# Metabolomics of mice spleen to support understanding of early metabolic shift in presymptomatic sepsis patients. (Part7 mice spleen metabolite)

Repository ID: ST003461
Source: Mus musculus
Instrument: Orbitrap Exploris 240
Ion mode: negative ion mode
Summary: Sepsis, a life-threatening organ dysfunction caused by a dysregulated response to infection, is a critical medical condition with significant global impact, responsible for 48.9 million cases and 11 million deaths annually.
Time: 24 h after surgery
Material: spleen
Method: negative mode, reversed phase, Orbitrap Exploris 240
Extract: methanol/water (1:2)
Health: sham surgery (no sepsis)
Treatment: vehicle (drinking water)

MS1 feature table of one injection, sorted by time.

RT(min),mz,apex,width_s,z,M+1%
1.75,228.846,6.4e4,10,-,-
1.75,220.909,6.0e4,11,-,-
1.75,283.856,5.6e4,11,-,-
1.75,210.879,5.1e4,9,-,-
1.75,155.910,4.6e4,15,-,-
1.76,201.136,3.2e5,4,-,-
1.76,163.941,1.8e5,28,-,-
1.77,134.865,4.0e5,5,-,-
1.77,102.949,2.8e5,23,-,-
1.77,157.872,1.6e5,4,-,-
1.77,136.863,1.5e5,5,-,-
1.77,336.859,1.3e5,22,1,11
1.77,170.871,1.2e5,22,-,-
1.77,136.910,1.2e5,22,-,-
1.77,307.856,1.1e5,28,-,-
1.77,465.787,9.8e4,11,-,-
1.77,172.868,8.1e4,22,-,-
1.77,344.866,7.0e4,6,1,16
1.77,326.830,5.5e4,6,-,-
1.77,182.897,5.3e4,8,-,-
1.77,275.880,5.1e4,11,-,-
1.77,334.838,4.9e4,5,-,-
1.77,261.942,4.8e4,3,-,-
1.77,251.913,4.6e4,3,-,-
1.78,155.874,2.4e5,5,-,-
1.78,229.874,2.0e5,12,-,-
1.78,219.845,1.8e5,13,-,-
1.78,239.903,1.4e5,22,-,-
1.78,221.842,1.2e5,12,-,-
1.78,185.093,8.7e4,4,-,-
1.78,231.871,8.0e4,11,-,-
1.78,375.037,6.8e4,3,-,-
1.78,162.893,5.5e4,22,-,-
1.78,138.907,4.6e4,19,-,-
1.79,511.793,1.1e5,11,1,32
1.79,257.914,7.1e4,14,-,-
1.79,275.919,6.7e4,11,-,-
1.81,143.935,1.3e5,19,-,-
1.81,748.398,7.4e4,3,-,-
1.82,173.009,1.1e5,3,-,-
1.82,407.016,1.1e5,3,-,-
1.82,373.927,9.9e4,3,-,-
1.82,242.934,9.8e4,4,-,-
1.82,103.920,9.4e4,5,-,-
1.82,278.049,8.9e4,2,-,-
1.82,242.015,8.5e4,3,-,-
1.82,228.994,8.0e4,3,-,-
1.82,208.972,7.6e4,3,-,-
1.82,251.115,6.0e4,3,-,-
1.82,87.925,5.4e4,6,-,-
1.82,417.938,5.2e4,3,-,-
1.82,303.005,4.7e4,3,-,-
1.82,146.931,4.6e4,16,-,-
1.84,262.003,3.6e5,3,-,-
1.84,400.055,3.4e5,3,1,15
1.84,270.010,3.3e5,3,-,-
1.84,419.933,3.3e5,3,1,23
1.84,446.061,3.3e5,3,-,-
1.84,250.965,3.2e5,4,-,-
1.84,328.982,2.3e5,4,1,17
1.84,322.039,2.2e5,3,-,-
1.84,251.973,2.1e5,3,-,-
1.84,226.996,2.0e5,3,-,-
1.84,330.072,1.7e5,3,-,-
1.84,240.937,1.5e5,4,-,-
1.84,582.866,1.2e5,4,1,29
1.84,252.962,1.1e5,3,-,-
1.84,307.000,1.1e5,3,-,-
1.84,349.120,1.0e5,3,-,-
1.84,273.972,1.0e5,3,-,-
1.84,653.940,1.0e5,3,-,-
1.84,258.999,8.9e4,3,-,-
1.84,374.987,8.8e4,4,-,-
1.84,128.878,8.6e4,17,-,-
1.84,241.945,8.1e4,3,-,-
1.84,213.918,7.1e4,4,-,-
1.84,158.908,7.0e4,7,-,-
1.84,378.930,6.5e4,4,-,-
1.84,345.045,6.4e4,3,-,-
1.84,407.932,6.0e4,3,-,-
1.84,89.941,5.7e4,3,-,-
1.84,232.041,5.5e4,3,-,-
1.84,276.913,5.2e4,4,-,-
1.84,284.992,5.2e4,3,-,-
1.84,278.910,4.9e4,3,-,-
1.85,276.139,3.2e5,3,-,-
1.85,318.953,9.8e4,4,-,-
1.86,101.941,1.6e5,26,-,-
1.86,304.034,9.4e4,3,-,-
1.86,203.889,5.1e4,5,-,-
1.86,125.899,5.0e4,25,-,-
1.87,133.907,1.0e5,25,-,-
1.87,303.913,6.6e4,13,-,-
1.87,285.103,5.1e4,2,-,-
1.87,207.976,4.8e4,27,-,-
1.88,180.900,1.4e5,15,-,-
1.88,352.854,5.5e4,13,-,-
1.89,134.988,1.0e5,29,-,-
1.89,274.859,8.8e4,29,1,14
1.89,323.029,8.5e4,3,-,-
1.89,243.099,8.1e4,3,-,-
1.89,221.947,5.6e4,14,-,-
1.90,173.093,2.3e5,3,-,-
1.90,339.994,1.7e5,3,-,-
1.90,303.029,1.5e5,3,-,-
1.90,291.992,1.4e5,3,-,-
1.90,302.021,1.1e5,3,-,-
1.90,305.029,1.1e5,3,-,-
1.90,331.962,6.5e4,3,-,-
1.90,325.973,5.2e4,2,-,-
1.90,350.975,5.0e4,2,-,-
1.92,160.842,3.6e5,13,1,3
1.92,348.859,2.4e5,29,-,-
1.92,126.881,1.3e5,17,-,-
1.92,339.838,7.3e4,7,-,-
1.92,349.868,7.0e4,17,-,-
1.92,238.858,4.9e4,15,-,-
1.92,185.845,4.8e4,14,-,-
1.93,272.958,2.4e5,3,-,-
1.93,258.979,2.3e5,3,-,-
1.93,304.869,2.2e5,29,1,17
1.93,192.034,1.6e5,3,-,-
1.93,164.836,1.3e5,13,-,-
1.93,305.992,1.2e5,3,-,-
1.93,463.923,1.1e5,2,-,-
1.93,290.951,9.4e4,3,-,-
1.93,187.861,9.3e4,10,-,-
1.93,262.929,9.3e4,3,-,-
1.93,183.848,7.5e4,15,-,-
1.93,280.922,7.5e4,2,-,-
1.93,336.956,7.3e4,2,-,-
1.93,228.968,7.0e4,3,-,-
1.93,295.963,6.4e4,3,-,-
1.93,316.898,5.8e4,2,-,-
1.93,299.919,5.4e4,10,-,-
1.94,304.984,2.0e5,3,-,-
1.94,128.035,1.3e5,3,-,-
1.94,284.926,9.2e4,3,-,-
1.94,170.833,8.3e4,15,-,-
1.94,168.836,5.9e4,14,-,-
1.94,294.955,5.9e4,3,-,-
1.94,322.900,5.5e4,3,-,-
1.94,252.900,5.0e4,3,-,-
1.94,320.903,4.9e4,3,-,-
1.94,626.856,4.8e4,3,-,-
1.95,256.955,9.1e4,20,-,-
1.95,231.871,7.2e4,13,-,-
1.95,171.078,6.3e4,5,-,-
1.95,178.018,5.2e4,3,-,-
1.95,189.858,5.1e4,18,-,-
1.96,229.874,2.0e5,13,-,-
1.96,244.167,1.4e5,3,-,-
1.96,255.822,9.9e4,13,-,-
1.96,228.846,6.1e4,9,-,-
1.96,172.830,5.2e4,27,-,-
1.97,100.934,2.9e5,4,-,-
1.97,274.141,2.5e5,3,-,-
1.97,219.845,2.1e5,14,-,-
1.97,197.808,1.2e5,13,-,-
1.97,257.819,9.4e4,13,-,-
1.97,199.805,6.0e4,14,-,-
1.97,340.943,4.8e4,4,-,-
1.99,327.966,4.2e5,4,-,-
1.99,203.067,7.9e4,3,-,-
1.99,274.105,6.7e4,3,-,-
1.99,353.913,5.8e4,4,-,-
1.99,355.910,5.6e4,3,-,-
1.99,321.930,5.0e4,4,-,-
1.99,395.953,4.7e4,4,-,-
2.00,265.851,5.0e4,13,-,-
2.01,221.842,1.4e5,13,-,-
2.01,494.790,5.3e4,28,-,-
2.01,141.912,4.8e4,9,-,-
2.01,201.088,4.4e4,12,-,-
2.02,656.715,5.8e4,8,1,29
2.02,338.859,5.2e4,13,-,-
2.02,498.785,4.8e4,9,-,-
2.03,129.936,2.4e5,13,-,-
2.03,161.850,2.3e5,8,-,-
2.03,163.847,2.1e5,9,-,-
2.03,187.874,1.9e5,7,-,-
2.03,199.899,1.6e5,14,-,-
2.03,238.875,1.3e5,9,-,-
2.03,189.871,1.3e5,8,-,-
2.03,223.902,1.2e5,14,-,-
2.03,213.873,1.1e5,9,-,-
2.03,293.885,9.9e4,9,-,-
2.03,173.926,9.8e4,9,-,-
2.03,195.811,9.8e4,14,-,-
2.03,144.923,9.3e4,8,-,-
2.03,123.878,9.1e4,9,-,-
2.03,148.879,9.0e4,9,-,-
2.03,143.884,9.0e4,7,-,-
2.03,265.890,8.1e4,9,-,-
2.03,283.856,7.9e4,6,-,-
2.03,119.908,7.3e4,6,-,-
2.03,85.947,7.1e4,9,-,-
2.03,91.912,7.0e4,15,-,-
2.03,242.887,6.6e4,8,-,-
2.03,169.907,6.0e4,9,-,-
2.03,145.881,5.5e4,7,-,-
2.03,285.853,4.8e4,7,-,-
2.03,230.843,4.8e4,8,-,-
2.03,210.879,4.7e4,9,-,-
2.03,240.872,4.7e4,9,-,-
2.05,153.913,1.2e5,10,-,-
2.05,165.844,6.7e4,9,-,-
2.05,275.919,6.3e4,9,-,-
2.05,252.916,6.1e4,9,-,-
2.08,174.041,4.0e5,3,1,7
2.08,334.880,5.8e4,7,-,-
2.08,171.896,5.6e4,7,-,-
2.10,186.046,3.3e5,4,-,-
2.10,187.978,2.2e5,4,-,-
2.10,346.880,2.2e5,4,1,19
2.10,178.920,2.1e5,5,-,-
2.10,229.952,1.8e5,4,-,-
2.10,268.978,1.7e5,4,1,14
2.10,232.975,1.6e5,4,-,-
2.10,188.949,1.4e5,4,-,-
2.10,229.972,1.4e5,4,-,-
2.10,183.947,1.4e5,4,-,-
2.10,203.014,1.3e5,4,-,-
2.10,332.900,1.2e5,4,-,-
2.10,420.916,1.0e5,4,1,30
2.10,144.959,1.0e5,4,-,-
2.10,313.005,1.0e5,3,-,-
2.10,377.898,8.6e4,4,-,-
2.10,464.943,7.6e4,3,-,-
2.10,180.917,6.9e4,5,-,-
2.10,227.973,6.6e4,2,-,-
2.10,267.944,6.6e4,4,-,-
2.10,87.009,5.7e4,6,-,-
2.10,189.957,5.4e4,8,-,-
2.10,535.830,5.4e4,4,-,-
2.10,221.012,5.4e4,3,-,-
2.10,376.927,5.2e4,2,-,-
2.10,410.887,5.2e4,4,-,-
2.10,214.897,4.8e4,4,-,-
2.10,375.919,4.8e4,2,-,-
2.11,227.937,3.3e5,4,-,-
2.11,241.974,2.6e5,3,1,15
2.11,199.978,2.4e5,3,-,-
2.11,201.958,1.8e5,4,-,-
2.11,99.926,1.8e5,4,-,-
2.11,225.958,1.5e5,3,-,-
2.11,245.966,1.2e5,3,-,-
2.11,157.968,1.2e5,4,-,-
2.11,174.963,8.9e4,3,-,-
2.11,172.947,8.7e4,4,-,-
2.11,392.886,7.9e4,5,1,18
2.11,185.963,7.6e4,4,-,-
2.11,115.021,6.1e4,5,-,-
2.11,127.957,6.1e4,4,-,-
2.11,374.042,5.9e4,3,-,-
2.11,234.976,4.6e4,3,-,-
2.12,179.928,6.6e4,9,-,-
2.12,331.024,5.2e4,4,-,-
2.13,213.889,3.1e5,8,-,-
2.13,215.886,2.0e5,8,-,-
2.13,233.947,1.4e5,7,-,-
2.13,262.909,9.6e4,8,-,-
2.13,262.087,9.4e4,4,-,-
2.13,169.899,9.1e4,7,-,-
2.13,260.909,7.0e4,7,-,-
2.13,256.911,5.9e4,7,-,-
2.13,537.809,4.4e4,7,-,-
2.14,223.918,1.7e5,8,-,-
2.14,259.910,7.0e4,9,-,-
2.14,225.915,6.1e4,7,-,-
2.14,422.895,5.7e4,4,-,-
2.16,155.874,1.7e5,6,-,-
2.16,379.877,6.5e4,5,-,-
2.16,261.073,5.9e4,4,-,-
2.16,339.838,5.3e4,7,-,-
2.17,160.842,2.2e5,6,-,-
2.17,162.839,2.2e5,6,-,-
2.17,157.872,9.9e4,6,-,-
2.17,228.099,8.8e4,3,-,-
2.17,187.861,5.4e4,6,-,-
2.17,369.848,5.2e4,5,-,-
2.17,368.994,4.8e4,3,-,-
2.18,187.109,6.7e4,3,-,-
2.18,389.053,6.1e4,3,-,-
2.19,255.822,9.2e4,11,-,-
2.20,183.848,4.9e4,6,-,-
2.21,352.013,3.6e5,4,1,12
2.21,362.042,2.6e5,4,1,12
2.21,173.093,2.0e5,4,1,5
2.21,317.045,8.2e4,4,1,16
2.21,316.036,5.9e4,4,-,-
2.21,306.008,5.2e4,4,-,-
2.21,345.978,5.0e4,4,-,-
2.24,129.936,2.9e5,14,-,-
2.24,173.926,1.2e5,15,-,-
2.24,144.923,1.2e5,8,-,-
2.24,201.957,8.9e4,4,-,-
2.24,85.947,8.7e4,7,-,-
2.24,119.908,7.9e4,6,-,-
2.24,101.934,5.6e4,5,-,-
2.24,157.968,5.1e4,4,-,-
2.24,115.921,4.7e4,6,-,-
2.26,405.975,6.5e4,4,-,-
2.29,116.928,2.4e5,20,-,-
2.30,133.907,1.1e5,35,-,-
2.30,226.900,6.0e4,11,-,-
2.32,304.869,2.5e5,24,-,-
2.32,274.859,8.9e4,44,1,15
2.34,148.044,3.9e5,4,-,-
2.34,282.937,3.3e5,4,-,-
2.34,451.905,3.0e5,4,1,24
2.34,442.017,2.7e5,3,-,-
2.34,272.909,2.4e5,4,-,-
2.34,360.953,2.4e5,4,1,13
2.34,293.975,2.3e5,4,1,7
2.34,348.859,2.3e5,24,1,10
2.34,248.976,2.1e5,4,-,-
2.34,274.906,1.9e5,4,-,-
2.34,614.838,1.3e5,4,1,28
2.34,283.946,1.3e5,4,-,-
2.34,301.982,1.3e5,4,-,-
2.34,338.971,1.2e5,3,-,-
2.34,406.959,1.1e5,4,-,-
2.34,284.934,1.1e5,4,-,-
2.34,310.882,1.0e5,4,-,-
2.34,233.953,9.7e4,3,-,-
2.34,238.948,9.6e4,4,-,-
2.34,290.971,9.1e4,3,-,-
2.34,350.925,8.2e4,4,-,-
2.34,405.899,7.1e4,3,-,-
2.34,305.944,6.8e4,4,-,-
2.34,309.956,6.2e4,4,-,-
2.34,326.964,6.0e4,2,-,-
2.34,237.055,5.9e4,4,-,-
2.34,158.908,5.8e4,11,-,-
2.34,410.902,5.8e4,4,-,-
2.34,264.013,5.8e4,3,-,-
2.34,229.937,5.6e4,5,-,-
2.34,717.885,5.5e4,3,-,-
2.34,228.919,5.3e4,2,-,-
2.34,336.992,5.2e4,4,-,-
2.34,439.904,5.1e4,4,-,-
2.34,185.947,5.0e4,5,-,-
2.34,299.919,4.9e4,4,-,-
2.34,143.952,4.8e4,4,-,-
2.34,213.918,4.5e4,4,-,-
2.34,175.942,4.4e4,5,-,-
2.35,273.917,1.1e5,4,-,-
2.35,164.836,1.1e5,5,-,-
2.35,308.885,1.1e5,4,-,-
2.35,187.861,7.2e4,6,-,-
2.35,183.848,6.2e4,6,-,-
2.35,159.869,5.6e4,7,-,-
2.35,172.830,5.2e4,6,-,-
2.35,185.845,4.5e4,4,-,-
2.36,170.833,8.3e4,7,-,-
2.36,276.139,5.0e4,4,-,-
2.36,168.836,4.8e4,7,-,-
2.41,116.929,2.3e5,9,-,-
2.41,235.076,9.6e4,4,-,-
2.42,125.899,5.7e4,72,-,-
2.46,89.024,3.7e5,3,-,-
2.46,134.865,3.7e5,6,-,-
2.46,155.874,2.7e5,17,-,-
2.46,157.872,1.6e5,9,-,-
2.46,180.900,1.5e5,122,-,-
2.46,136.863,1.4e5,9,-,-
2.46,344.866,5.9e4,24,1,16
2.46,138.907,5.4e4,5,-,-
2.47,239.903,1.5e5,122,-,-
2.47,136.910,1.4e5,9,-,-
2.47,134.988,1.1e5,84,-,-
2.47,256.955,1.0e5,8,-,-
2.47,128.878,9.1e4,7,-,-
2.47,231.871,8.8e4,44,-,-
2.47,183.848,7.7e4,5,-,-
2.47,257.914,7.7e4,16,-,-
2.47,189.858,6.7e4,5,-,-
2.47,185.845,5.8e4,5,-,-
2.47,238.858,5.6e4,5,-,-
2.47,197.890,4.4e4,6,-,-
2.48,162.839,3.2e5,5,1,3
2.48,160.842,2.9e5,7,1,4
2.48,229.874,2.5e5,120,-,-
2.48,306.077,2.0e5,4,1,12
2.48,126.881,1.6e5,5,-,-
2.48,187.861,1.1e5,5,-,-
2.48,172.868,9.4e4,8,-,-
2.48,265.851,6.2e4,35,-,-
2.48,349.868,5.5e4,15,-,-
2.48,403.104,4.5e4,5,-,-
2.49,111.020,3.3e5,5,-,-
2.49,221.842,1.5e5,88,-,-
2.49,170.871,1.5e5,9,-,-
2.49,275.880,5.2e4,19,-,-
2.50,89.024,3.8e5,20,-,-
2.50,219.845,2.4e5,80,-,-
2.54,116.928,2.0e5,4,-,-
2.56,100.934,1.9e5,5,-,-
2.57,161.850,2.4e5,58,-,-
